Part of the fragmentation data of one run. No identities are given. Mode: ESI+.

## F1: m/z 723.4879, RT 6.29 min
m/z & intensidade \\
383.1409 & 38 \\
439.2035 & 76 \\
495.2656 & 191 \\
496.2734 & 71 \\
551.3282 & 277 \\
552.3331 & 94 \\
607.3909 & 381 \\
608.3963 & 168 \\
663.4534 & 999 \\
664.4578 & 476 \\
665.4612 & 89 \\
685.4345 & 170 \\
686.4386 & 58 \\

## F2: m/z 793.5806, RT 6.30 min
m/z & intensidade \\
87.0374 & 145 \\
99.0759 & 103 \\
101.0876 & 108 \\
108.0809 & 407 \\
115.0707 & 276 \\
117.0854 & 586 \\
137.1032 & 252 \\
157.1179 & 253 \\
159.1350 & 115 \\
166.1246 & 279 \\
175.1314 & 999 \\
204.1511 & 202 \\
233.1747 & 883 \\
262.1927 & 210 \\
291.2152 & 245 \\
309.2258 & 159 \\
320.2417 & 108 \\
349.2644 & 108 \\
367.2721 & 122 \\
407.3021 & 101 \\
483.3547 & 102 \\
541.3956 & 156 \\

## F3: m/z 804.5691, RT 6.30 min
m/z & intensidade \\
99.0751 & 422 \\
101.0923 & 462 \\
117.0862 & 507 \\
157.0990 & 452 \\
157.1204 & 577 \\
175.1314 & 627 \\
186.1234 & 999 \\
215.1404 & 537 \\
233.1708 & 430 \\
244.1642 & 563 \\
272.1840 & 377 \\
273.1890 & 805 \\
291.2157 & 303 \\
302.2061 & 595 \\
387.2270 & 298 \\
389.2596 & 414 \\
447.2975 & 526 \\
505.3379 & 414 \\
563.3887 & 457 \\
621.4172 & 465 \\
679.4628 & 446 \\
737.5016 & 470 \\

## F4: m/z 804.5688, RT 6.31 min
m/z & intensidade \\
101.0901 & 509 \\
117.0872 & 692 \\
175.1300 & 875 \\
186.1194 & 576 \\
215.1428 & 582 \\
233.1746 & 659 \\
244.1647 & 999 \\
273.1848 & 545 \\
302.2086 & 871 \\
387.2371 & 362 \\
389.2510 & 667 \\
447.2991 & 616 \\
505.3315 & 585 \\
563.3746 & 635 \\
619.3970 & 423 \\
621.4176 & 753 \\
679.4564 & 561 \\
737.4959 & 477 \\
738.5093 & 349 \\
795.5427 & 402 \\
800.5407 & 360 \\
801.0392 & 389 \\

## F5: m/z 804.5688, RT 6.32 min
m/z & intensidade \\
99.0748 & 440 \\
115.0708 & 352 \\
117.0846 & 457 \\
157.1156 & 465 \\
175.1305 & 999 \\
185.1128 & 368 \\
186.1219 & 676 \\
215.1427 & 994 \\
244.1630 & 916 \\
273.1867 & 661 \\
302.2079 & 599 \\
331.2256 & 676 \\
360.2505 & 369 \\
389.2531 & 549 \\
447.2919 & 815 \\
503.3205 & 345 \\
505.3340 & 707 \\
563.3757 & 493 \\
621.4236 & 490 \\
679.4612 & 604 \\
737.5002 & 546 \\
801.0317 & 356 \\

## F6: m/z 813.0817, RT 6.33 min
m/z & intensidade \\
117.0857 & 269 \\
145.1193 & 291 \\
157.1023 & 164 \\
186.1203 & 252 \\
215.1449 & 192 \\
233.1747 & 269 \\
244.1663 & 198 \\
289.2011 & 115 \\
331.2278 & 196 \\
389.2599 & 293 \\
445.2935 & 121 \\
447.3052 & 182 \\
476.8341 & 123 \\
505.3339 & 202 \\
563.3723 & 373 \\
621.4123 & 458 \\
679.4569 & 200 \\
680.4719 & 129 \\
737.5077 & 180 \\
805.0587 & 153 \\
810.6033 & 117 \\
813.0821 & 999 \\

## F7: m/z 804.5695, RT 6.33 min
m/z & intensidade \\
99.0754 & 266 \\
117.0864 & 540 \\
157.1152 & 330 \\
175.1302 & 492 \\
186.1214 & 846 \\
215.1442 & 793 \\
233.1741 & 321 \\
244.1642 & 679 \\
273.1862 & 999 \\
302.2079 & 543 \\
302.7095 & 226 \\
331.2254 & 398 \\
360.2466 & 239 \\
389.2583 & 260 \\
447.2921 & 321 \\
505.3378 & 399 \\
563.3798 & 255 \\
621.4155 & 336 \\
679.4595 & 313 \\
800.5333 & 254 \\
801.0355 & 323 \\
801.5402 & 228 \\

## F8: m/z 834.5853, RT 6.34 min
m/z & intensidade \\
117.0873 & 592 \\
157.1006 & 290 \\
157.1206 & 358 \\
173.0763 & 916 \\
175.1291 & 792 \\
186.1233 & 344 \\
215.1436 & 735 \\
233.1745 & 295 \\
244.1647 & 859 \\
272.1777 & 234 \\
273.1875 & 812 \\
302.2095 & 999 \\
302.7103 & 300 \\
360.2463 & 220 \\
389.2668 & 290 \\
447.2957 & 563 \\
505.3349 & 475 \\
563.3763 & 434 \\
621.4180 & 311 \\
679.4618 & 310 \\
804.5715 & 331 \\
805.0673 & 472 \\

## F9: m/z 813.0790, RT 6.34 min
m/z & intensidade \\
99.0750 & 118 \\
101.0917 & 157 \\
117.0806 & 115 \\
157.1176 & 167 \\
175.1309 & 104 \\
186.1199 & 244 \\
244.1653 & 196 \\
273.1837 & 122 \\
389.2644 & 97 \\
447.2928 & 180 \\
505.3309 & 136 \\
563.3759 & 125 \\
619.3991 & 101 \\
621.4247 & 177 \\
679.4528 & 113 \\
680.4757 & 101 \\
737.5046 & 204 \\
795.5349 & 115 \\
797.5572 & 101 \\
804.5546 & 126 \\
805.5846 & 99 \\
813.0841 & 999 \\

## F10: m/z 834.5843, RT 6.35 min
m/z & intensidade \\
117.0871 & 721 \\
157.1003 & 339 \\
157.1194 & 422 \\
173.0751 & 898 \\
175.1293 & 751 \\
186.1207 & 761 \\
215.1435 & 538 \\
233.1740 & 485 \\
244.1650 & 999 \\
273.1886 & 987 \\
302.2108 & 593 \\
302.7051 & 424 \\
331.2272 & 522 \\
360.2497 & 690 \\
389.2565 & 538 \\
447.2993 & 613 \\
505.3359 & 566 \\
563.3773 & 455 \\
621.4180 & 538 \\
679.4590 & 625 \\
804.5726 & 646 \\
805.0700 & 443 \\

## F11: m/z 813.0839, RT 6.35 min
m/z & intensidade \\
87.0394 & 87 \\
99.0747 & 81 \\
117.0876 & 84 \\
157.0988 & 128 \\
175.1340 & 85 \\
186.1229 & 133 \\
215.1456 & 145 \\
233.1737 & 144 \\
235.1622 & 115 \\
244.1623 & 183 \\
302.2075 & 189 \\
389.2524 & 158 \\
447.3004 & 233 \\
505.3383 & 155 \\
563.3717 & 94 \\
621.4198 & 219 \\
622.4243 & 82 \\
679.4562 & 168 \\
737.5032 & 90 \\
795.5430 & 195 \\
805.0779 & 94 \\
813.0811 & 999 \\

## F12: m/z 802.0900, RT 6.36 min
m/z & intensidade \\
99.0752 & 388 \\
117.0860 & 710 \\
157.1006 & 369 \\
157.1190 & 477 \\
175.1309 & 641 \\
186.1216 & 981 \\
215.1432 & 721 \\
233.1726 & 556 \\
244.1664 & 838 \\
273.1862 & 835 \\
302.2064 & 614 \\
331.2274 & 434 \\
389.2546 & 536 \\
447.2918 & 749 \\
503.3217 & 276 \\
505.3408 & 642 \\
563.3810 & 535 \\
621.4195 & 635 \\
679.4611 & 547 \\
737.5046 & 530 \\
795.5403 & 340 \\
800.5375 & 999 \\

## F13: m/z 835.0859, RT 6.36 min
m/z & intensidade \\
117.0871 & 731 \\
157.1002 & 256 \\
173.0761 & 369 \\
175.1291 & 367 \\
186.1226 & 824 \\
215.1420 & 527 \\
233.1722 & 457 \\
244.1659 & 858 \\
273.1859 & 999 \\
302.2092 & 851 \\
331.2267 & 639 \\
331.7298 & 255 \\
360.2523 & 368 \\
389.2646 & 418 \\
447.2976 & 439 \\
505.3334 & 302 \\
563.3810 & 452 \\
621.4199 & 492 \\
679.4625 & 314 \\
737.4984 & 353 \\
804.5681 & 508 \\
805.0711 & 421 \\

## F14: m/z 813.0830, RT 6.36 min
m/z & intensidade \\
99.0746 & 123 \\
115.0698 & 128 \\
117.0864 & 253 \\
157.1204 & 108 \\
175.1299 & 156 \\
186.1209 & 202 \\
206.1382 & 111 \\
233.1721 & 204 \\
244.1669 & 234 \\
273.1884 & 239 \\
302.2074 & 223 \\
331.2351 & 123 \\
389.2571 & 202 \\
447.2876 & 197 \\
448.2971 & 127 \\
505.3361 & 279 \\
563.3748 & 177 \\
621.4200 & 295 \\
679.4611 & 107 \\
737.4987 & 191 \\
795.5345 & 111 \\
813.0833 & 999 \\

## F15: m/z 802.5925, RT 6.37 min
m/z & intensidade \\
99.0734 & 235 \\
115.0708 & 298 \\
117.0864 & 516 \\
157.1017 & 296 \\
157.1173 & 258 \\
175.1299 & 374 \\
186.1212 & 703 \\
215.1435 & 733 \\
233.1713 & 351 \\
244.1653 & 623 \\
273.1845 & 706 \\
302.2076 & 367 \\
331.2242 & 281 \\
389.2537 & 329 \\
447.2971 & 394 \\
505.3365 & 483 \\
563.3786 & 468 \\
621.4224 & 368 \\
679.4605 & 389 \\
737.4991 & 270 \\
800.5368 & 999 \\
801.0400 & 737 \\

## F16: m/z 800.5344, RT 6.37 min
m/z & intensidade \\
99.0745 & 172 \\
101.0888 & 155 \\
117.0873 & 480 \\
157.1011 & 235 \\
157.1187 & 290 \\
175.1294 & 537 \\
186.1213 & 604 \\
215.1446 & 431 \\
233.1720 & 332 \\
244.1639 & 564 \\
273.1860 & 332 \\
302.2044 & 255 \\
389.2494 & 277 \\
445.2762 & 149 \\
447.2936 & 379 \\
505.3381 & 478 \\
563.3757 & 406 \\
621.4216 & 405 \\
679.4598 & 338 \\
737.5031 & 350 \\
795.5422 & 256 \\
800.5389 & 999 \\

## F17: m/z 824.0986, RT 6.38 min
m/z & intensidade \\
101.0929 & 152 \\
108.0813 & 142 \\
115.0717 & 290 \\
117.0857 & 385 \\
137.1034 & 163 \\
159.1366 & 178 \\
166.1246 & 193 \\
175.1301 & 999 \\
204.1519 & 297 \\
233.1741 & 792 \\
262.1934 & 295 \\
291.2158 & 402 \\
291.7161 & 158 \\
292.2184 & 125 \\
300.2233 & 121 \\
320.2357 & 189 \\
320.7410 & 147 \\
349.2597 & 231 \\
358.7665 & 127 \\
425.3086 & 123 \\
794.5840 & 122 \\
821.5109 & 161 \\

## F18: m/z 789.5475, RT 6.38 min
m/z & intensidade \\
87.0382 & 178 \\
99.0745 & 387 \\
101.0921 & 217 \\
108.0803 & 450 \\
115.0712 & 399 \\
117.0866 & 766 \\
125.0804 & 129 \\
137.1027 & 543 \\
157.1174 & 194 \\
159.1326 & 195 \\
166.1252 & 482 \\
175.1316 & 939 \\
204.1508 & 414 \\
233.1733 & 999 \\
262.1960 & 314 \\
291.2156 & 506 \\
309.2281 & 181 \\
320.2403 & 132 \\
349.2594 & 263 \\
367.2642 & 145 \\
425.3084 & 265 \\
663.4556 & 148 \\

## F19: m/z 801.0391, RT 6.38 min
m/z & intensidade \\
101.0921 & 197 \\
117.0873 & 405 \\
157.1013 & 205 \\
157.1186 & 171 \\
175.1298 & 342 \\
186.1223 & 680 \\
215.1436 & 503 \\
233.1745 & 228 \\
244.1659 & 410 \\
273.1874 & 275 \\
302.2085 & 315 \\
331.2273 & 151 \\
360.2492 & 153 \\
389.2616 & 220 \\
447.2961 & 318 \\
505.3368 & 350 \\
563.3771 & 319 \\
621.4197 & 288 \\
679.4612 & 339 \\
737.5028 & 216 \\
795.5392 & 202 \\
801.0399 & 999 \\

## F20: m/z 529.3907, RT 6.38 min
m/z & intensidade \\
79.0610 & 137 \\
87.0388 & 112 \\
95.0820 & 126 \\
99.0738 & 260 \\
108.0803 & 463 \\
115.0729 & 299 \\
117.0850 & 999 \\
137.1053 & 198 \\
173.1100 & 98 \\
175.1307 & 514 \\
191.1388 & 84 \\
204.1451 & 84 \\
225.0726 & 87 \\
231.1310 & 84 \\
232.1001 & 87 \\
233.1685 & 195 \\
238.2547 & 84 \\
251.1906 & 103 \\
252.1907 & 84 \\
263.2320 & 84 \\
349.2575 & 117 \\
527.4050 & 123 \\

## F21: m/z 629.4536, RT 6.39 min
m/z & intensidade \\
76.0702 & 131 \\
81.0259 & 249 \\
113.1297 & 182 \\
115.1068 & 503 \\
117.0877 & 277 \\
151.0909 & 128 \\
173.1215 & 118 \\
173.1505 & 932 \\
175.1292 & 293 \\
185.1298 & 259 \\
214.1517 & 999 \\
233.1759 & 265 \\
243.1768 & 388 \\
272.1965 & 370 \\
301.2149 & 193 \\
328.2624 & 113 \\
347.2908 & 113 \\
359.2592 & 141 \\
371.2440 & 244 \\
411.3616 & 193 \\
430.2980 & 123 \\
627.4866 & 336 \\

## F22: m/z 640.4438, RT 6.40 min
m/z & intensidade \\
117.0887 & 27 \\
118.9949 & 20 \\
157.0983 & 33 \\
173.1510 & 69 \\
175.1086 & 18 \\
194.1222 & 22 \\
204.1483 & 18 \\
214.1482 & 46 \\
254.7875 & 23 \\
306.2511 & 20 \\
311.2631 & 30 \\
337.1089 & 26 \\
385.0828 & 19 \\
395.3684 & 20 \\
411.3638 & 37 \\
596.7672 & 24 \\
620.5217 & 21 \\
622.5418 & 22 \\
637.4800 & 21 \\
637.5192 & 30 \\
637.9602 & 67 \\
640.4438 & 999 \\

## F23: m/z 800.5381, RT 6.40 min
m/z & intensidade \\
99.0759 & 128 \\
117.0874 & 341 \\
157.1025 & 146 \\
157.1169 & 183 \\
175.1296 & 369 \\
186.1214 & 461 \\
215.1447 & 274 \\
233.1692 & 308 \\
244.1660 & 313 \\
273.1865 & 341 \\
302.2056 & 161 \\
389.2542 & 180 \\
447.2924 & 263 \\
505.3338 & 289 \\
563.3796 & 211 \\
621.4198 & 147 \\
679.4674 & 318 \\
680.4628 & 141 \\
737.5064 & 178 \\
795.5486 & 140 \\
797.5966 & 112 \\
800.5354 & 999 \\

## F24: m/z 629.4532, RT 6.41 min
m/z & intensidade \\
81.0245 & 409 \\
101.0923 & 156 \\
115.1076 & 401 \\
117.0870 & 248 \\
173.1141 & 92 \\
173.1512 & 999 \\
174.1473 & 90 \\
185.1330 & 609 \\
214.1553 & 257 \\
231.1898 & 132 \\
232.2030 & 118 \\
233.1795 & 203 \\
243.1763 & 354 \\
272.1994 & 151 \\
311.2212 & 104 \\
313.1771 & 94 \\
326.2997 & 90 \\
369.2697 & 94 \\
485.3499 & 175 \\
503.3480 & 97 \\
549.4506 & 144 \\
627.4747 & 116 \\

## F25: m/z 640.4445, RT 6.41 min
m/z & intensidade \\
115.1052 & 16 \\
227.1039 & 16 \\
231.1724 & 26 \\
243.1769 & 54 \\
309.2282 & 19 \\
325.2001 & 25 \\
326.2078 & 19 \\
330.7332 & 18 \\
337.0828 & 17 \\
391.3108 & 15 \\
407.3180 & 18 \\
411.3674 & 36 \\
544.7226 & 17 \\
555.6058 & 18 \\
561.4218 & 19 \\
616.4288 & 15 \\
618.3688 & 18 \\
633.0715 & 18 \\
637.4955 & 31 \\
637.9722 & 58 \\
638.4716 & 36 \\
640.4463 & 999 \\

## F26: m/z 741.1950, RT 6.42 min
m/z & intensidade \\
99.0751 & 95 \\
108.0808 & 103 \\
117.0872 & 221 \\
225.0424 & 163 \\
239.0926 & 270 \\
240.0974 & 89 \\
281.0511 & 154 \\
299.0616 & 999 \\
300.0620 & 209 \\
301.0617 & 94 \\
355.0663 & 219 \\
359.0273 & 300 \\
415.0391 & 287 \\
429.0916 & 428 \\
430.0836 & 140 \\
503.1090 & 630 \\
504.1052 & 347 \\
505.1064 & 181 \\
506.1093 & 124 \\
724.5714 & 109 \\
738.5953 & 118 \\
739.5726 & 91 \\

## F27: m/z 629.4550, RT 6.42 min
m/z & intensidade \\
81.0254 & 113 \\
82.0273 & 95 \\
115.0722 & 102 \\
115.1072 & 278 \\
116.1161 & 134 \\
117.0859 & 284 \\
173.1508 & 999 \\
175.1304 & 190 \\
185.1317 & 465 \\
214.1518 & 495 \\
215.1558 & 99 \\
231.1934 & 106 \\
233.1761 & 224 \\
243.1774 & 130 \\
272.2043 & 123 \\
281.2505 & 180 \\
289.2385 & 178 \\
301.2140 & 116 \\
313.1956 & 90 \\
543.4020 & 116 \\
626.5037 & 109 \\
627.4753 & 206 \\

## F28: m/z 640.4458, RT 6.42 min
m/z & intensidade \\
95.0812 & 18 \\
101.0920 & 30 \\
147.0803 & 24 \\
165.0989 & 17 \\
173.1508 & 48 \\
214.1601 & 29 \\
231.2036 & 19 \\
283.1479 & 22 \\
301.2174 & 32 \\
337.1038 & 25 \\
391.2982 & 20 \\
399.3548 & 21 \\
441.2267 & 20 \\
590.0963 & 16 \\
595.2722 & 19 \\
619.4005 & 20 \\
637.5085 & 21 \\
637.9694 & 80 \\
638.3807 & 19 \\
638.4694 & 46 \\
638.5198 & 28 \\
640.4456 & 999 \\

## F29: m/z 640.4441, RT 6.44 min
m/z & intensidade \\
81.0245 & 45 \\
115.1077 & 52 \\
173.1516 & 23 \\
185.1328 & 34 \\
214.1636 & 17 \\
243.1719 & 16 \\
272.2025 & 21 \\
299.2592 & 15 \\
325.1963 & 52 \\
337.0945 & 16 \\
391.3130 & 18 \\
407.3051 & 17 \\
562.4645 & 15 \\
601.4794 & 17 \\
606.2182 & 15 \\
619.4403 & 15 \\
637.4694 & 16 \\
637.5411 & 19 \\
637.9675 & 72 \\
638.4668 & 33 \\
638.5585 & 14 \\
640.4473 & 999 \\

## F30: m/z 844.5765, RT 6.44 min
m/z & intensidade \\
81.0258 & 25 \\
117.0844 & 40 \\
178.1355 & 26 \\
179.1137 & 32 \\
191.1746 & 23 \\
195.1475 & 32 \\
272.1773 & 26 \\
273.1833 & 52 \\
322.2148 & 29 \\
447.3010 & 25 \\
505.3326 & 23 \\
505.8760 & 26 \\
511.3380 & 25 \\
675.4309 & 25 \\
738.5043 & 27 \\
840.6605 & 33 \\
841.0903 & 75 \\
841.6232 & 49 \\
841.6775 & 55 \\
842.1082 & 117 \\
842.6066 & 130 \\
844.5774 & 999 \\

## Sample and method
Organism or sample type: Homo sapiens
MS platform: maXis
Sample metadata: material: skin; clinical group: healthy
Project: DrugMetabolism
Accession: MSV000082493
